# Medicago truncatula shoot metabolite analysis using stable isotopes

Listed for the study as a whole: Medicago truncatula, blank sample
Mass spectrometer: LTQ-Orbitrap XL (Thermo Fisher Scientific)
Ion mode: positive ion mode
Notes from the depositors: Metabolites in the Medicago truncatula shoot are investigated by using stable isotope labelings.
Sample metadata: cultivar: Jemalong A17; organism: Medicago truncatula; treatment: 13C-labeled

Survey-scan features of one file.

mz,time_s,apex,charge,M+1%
103.050,398,1.7e5,-,-
129.066,398,1.5e5,-,-
173.112,398,1.3e5,-,-
195.088,400,6.5e5,1,10
163.065,400,5.7e5,-,-
139.098,401,2.1e5,-,-
175.030,401,2.0e5,-,-
438.133,401,2.0e5,-,-
134.081,401,1.5e5,-,-
159.056,401,1.4e5,-,-
439.136,403,1.8e5,-,-
437.129,403,1.4e5,-,-
342.130,403,1.2e5,-,-
324.119,404,3.9e5,-,-
118.052,404,3.6e5,-,-
323.116,404,2.9e5,-,-
325.122,404,2.3e5,-,-
160.055,404,2.2e5,-,-
159.051,404,2.2e5,-,-
180.091,404,1.8e5,-,-
201.021,404,1.8e5,-,-
248.117,404,1.6e5,-,-
322.112,404,1.4e5,-,-
179.088,404,1.3e5,-,-
200.017,404,1.3e5,-,-
185.047,404,1.3e5,-,-
173.056,406,4.4e5,-,-
210.174,406,4.0e5,-,-
209.171,406,3.3e5,-,-
211.177,406,2.8e5,-,-
203.150,406,1.6e5,-,-
208.167,406,1.5e5,-,-
179.076,406,1.5e5,-,-
176.066,406,1.5e5,-,-
204.154,406,1.4e5,-,-
174.059,406,1.2e5,-,-
217.082,407,1.3e5,-,-
116.071,409,4.7e5,-,-
294.140,409,3.1e5,-,-
167.121,409,2.6e5,-,-
293.137,409,2.4e5,-,-
295.144,409,2.3e5,-,-
117.074,409,2.3e5,-,-
166.117,409,1.8e5,-,-
160.097,409,1.7e5,-,-
259.103,409,1.7e5,-,-
292.134,409,1.5e5,-,-
260.107,409,1.4e5,-,-
165.114,409,1.3e5,-,-
487.218,410,5.8e5,-,-
390.110,410,5.6e5,-,-
534.229,410,5.2e5,1,43
533.226,410,4.9e5,-,-
532.223,410,4.2e5,-,-
473.238,410,3.1e5,-,-
486.215,410,2.9e5,-,-
531.219,410,2.8e5,-,-
745.271,410,2.7e5,-,-
474.241,410,2.6e5,-,-
168.096,410,2.5e5,-,-
472.235,410,2.4e5,-,-
389.107,410,2.2e5,-,-
743.264,410,2.1e5,-,-
167.093,410,2.0e5,-,-
485.211,410,1.8e5,-,-
471.231,410,1.8e5,-,-
843.382,410,1.7e5,1,71
530.216,410,1.6e5,-,-
475.245,410,1.5e5,-,-
841.375,410,1.5e5,-,-
520.247,410,1.4e5,-,-
521.250,410,1.3e5,1,45
162.076,410,1.3e5,-,-
519.244,410,1.2e5,-,-
742.261,410,1.2e5,-,-
729.297,412,4.9e5,1,71
728.293,412,4.7e5,-,-
727.290,412,3.7e5,-,-
163.099,412,3.3e5,-,-
538.238,412,2.7e5,-,-
726.287,412,2.6e5,-,-
300.129,412,2.1e5,-,-
333.140,412,2.1e5,-,-
725.284,412,1.9e5,-,-
842.379,412,1.9e5,-,-
162.096,412,1.8e5,-,-
301.132,412,1.7e5,-,-
886.380,412,1.6e5,1,66
133.059,412,1.6e5,-,-
522.234,412,1.5e5,1,53
885.376,412,1.4e5,-,-
548.708,412,1.4e5,2,91
1079.441,412,1.3e5,1,101
537.235,412,1.3e5,-,-
840.372,412,1.3e5,-,-
365.167,412,1.2e5,-,-
318.140,412,1.2e5,-,-
352.154,414,6.0e5,-,-
721.331,414,5.8e5,-,-
1074.485,414,5.7e5,-,-
334.144,414,5.5e5,-,-
367.174,414,4.6e5,-,-
707.315,414,4.3e5,-,-
397.212,414,4.3e5,-,-
706.311,414,4.0e5,-,-
1073.482,414,3.7e5,-,-
708.318,414,3.5e5,1,40
705.308,414,3.1e5,-,-
539.241,414,3.0e5,-,-
720.328,414,2.9e5,-,-
540.245,414,2.7e5,1,42
351.151,414,2.4e5,-,-
744.267,414,2.4e5,-,-
169.080,414,2.3e5,-,-
1072.478,414,2.2e5,-,-
372.633,414,2.0e5,-,-
704.305,414,2.0e5,-,-
366.171,414,1.9e5,-,-
299.126,414,1.8e5,-,-
719.324,414,1.7e5,-,-
1081.447,414,1.6e5,1,96
150.066,414,1.6e5,-,-
168.077,414,1.6e5,-,-
396.209,414,1.6e5,-,-
514.246,414,1.4e5,-,-
521.231,414,1.4e5,-,-
1071.475,414,1.3e5,-,-
703.301,414,1.2e5,-,-
520.227,414,1.2e5,-,-
515.249,414,1.2e5,-,-
374.136,415,4.5e5,-,-
134.081,415,3.2e5,-,-
230.124,415,2.7e5,-,-
229.121,415,2.3e5,-,-
373.133,415,2.1e5,2,62
746.274,415,1.9e5,1,46
276.139,417,3.4e5,-,-
275.135,417,3.1e5,-,-
136.088,417,3.0e5,-,-
436.343,417,2.2e5,1,27
228.118,417,1.6e5,-,-
143.082,417,1.3e5,-,-
139.058,419,6.3e5,-,-
309.168,419,6.1e5,-,-
293.145,419,4.6e5,-,-
308.165,419,3.3e5,-,-
292.142,419,2.9e5,-,-
664.329,419,2.4e5,1,62
663.326,419,2.2e5,-,-
340.210,419,1.9e5,-,-
339.207,419,1.9e5,-,-
330.098,419,1.9e5,-,-
109.068,419,1.7e5,-,-
427.206,419,1.6e5,-,-
662.322,419,1.6e5,-,-
126.075,419,1.5e5,-,-
668.281,419,1.4e5,-,-
338.203,419,1.2e5,-,-
667.278,419,1.2e5,-,-
670.288,419,1.2e5,1,59
317.134,420,4.9e5,-,-
332.105,420,4.8e5,-,-
316.131,420,4.8e5,-,-
333.108,420,4.7e5,-,-
315.127,420,3.4e5,-,-
331.101,420,3.3e5,-,-
429.212,420,2.6e5,-,-
430.216,420,2.6e5,-,-
205.119,420,2.5e5,-,-
431.219,420,1.8e5,-,-
314.124,420,1.8e5,-,-
428.209,420,1.8e5,-,-
207.125,420,1.6e5,-,-
291.139,420,1.5e5,-,-
669.284,420,1.5e5,-,-
307.162,420,1.4e5,-,-
213.145,420,1.3e5,-,-
125.072,420,1.2e5,-,-
269.037,422,5.0e5,-,-
268.033,422,3.9e5,-,-
267.030,422,1.7e5,-,-
212.142,422,1.5e5,-,-
273.157,422,1.3e5,-,-
325.163,425,3.9e5,-,-
324.159,425,3.5e5,-,-
158.093,425,2.9e5,-,-
326.166,425,2.6e5,-,-
341.186,425,2.4e5,-,-
157.089,425,2.1e5,-,-
323.156,425,2.1e5,-,-
346.141,425,2.0e5,-,-
347.145,425,2.0e5,-,-
363.118,425,1.5e5,-,-
362.115,425,1.5e5,-,-
322.152,425,1.3e5,-,-
343.193,425,1.3e5,-,-
280.120,426,5.8e5,-,-
283.130,426,5.2e5,-,-
413.154,426,5.0e5,-,-
414.157,426,4.1e5,-,-
